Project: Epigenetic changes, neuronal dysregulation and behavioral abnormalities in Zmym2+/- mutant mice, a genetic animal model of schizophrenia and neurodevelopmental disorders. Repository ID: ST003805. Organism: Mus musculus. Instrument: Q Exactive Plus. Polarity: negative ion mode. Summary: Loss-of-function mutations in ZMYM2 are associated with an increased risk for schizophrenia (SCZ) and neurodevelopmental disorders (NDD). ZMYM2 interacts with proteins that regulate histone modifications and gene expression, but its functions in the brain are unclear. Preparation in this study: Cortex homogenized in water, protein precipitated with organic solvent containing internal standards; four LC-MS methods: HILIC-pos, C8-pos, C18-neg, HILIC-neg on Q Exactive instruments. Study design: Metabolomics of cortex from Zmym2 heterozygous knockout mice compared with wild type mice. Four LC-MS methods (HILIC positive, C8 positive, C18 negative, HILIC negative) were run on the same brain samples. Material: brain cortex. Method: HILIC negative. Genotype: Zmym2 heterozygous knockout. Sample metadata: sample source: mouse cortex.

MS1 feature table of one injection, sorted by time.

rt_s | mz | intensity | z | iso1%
952 | 123.056 | 2.5e5 | - | -
952 | 100.934 | 1.4e5 | - | -
952 | 123.012 | 1.5e6 | 1 | 3
952 | 155.947 | 1.1e6 | - | -
952 | 77.970 | 4.7e5 | - | -
952 | 122.976 | 4.1e5 | - | -
952 | 208.073 | 2.3e5 | - | -
952 | 136.937 | 1.8e5 | 1 | 9
953 | 89.024 | 3.8e5 | - | -
953 | 97.988 | 1.4e5 | - | -
953 | 77.970 | 4.0e5 | - | -
954 | 170.960 | 2.3e5 | - | -
954 | 123.057 | 2.7e5 | - | -
954 | 183.024 | 1.5e5 | - | -
955 | 119.017 | 4.8e5 | - | -
955 | 122.976 | 4.4e5 | - | -
955 | 91.985 | 1.9e5 | - | -
955 | 246.941 | 4.5e5 | - | -
955 | 146.966 | 2.9e5 | - | -
955 | 77.970 | 4.2e5 | - | -
955 | 188.971 | 4.0e5 | - | -
955 | 285.047 | 2.9e5 | - | -
956 | 124.999 | 3.1e5 | - | -
956 | 109.996 | 2.9e5 | - | -
956 | 123.992 | 2.7e5 | - | -
956 | 118.993 | 2.4e5 | - | -
956 | 110.993 | 1.9e5 | - | -
956 | 136.937 | 1.7e5 | - | -
956 | 95.980 | 1.3e5 | - | -
956 | 123.012 | 1.6e6 | - | -
956 | 200.990 | 1.2e6 | - | -
956 | 187.973 | 5.3e5 | 1 | 15
956 | 182.979 | 3.7e5 | - | -
956 | 123.057 | 3.1e5 | 1 | 11
956 | 97.988 | 1.3e5 | - | -
956 | 201.989 | 1.3e5 | 1 | 15
957 | 123.992 | 2.8e5 | 1 | 7
957 | 155.010 | 1.6e5 | - | -
958 | 139.015 | 1.4e6 | - | -
958 | 77.970 | 4.8e5 | - | -
958 | 122.976 | 4.2e5 | - | -
958 | 124.999 | 2.9e5 | - | -
958 | 136.937 | 1.5e5 | - | -
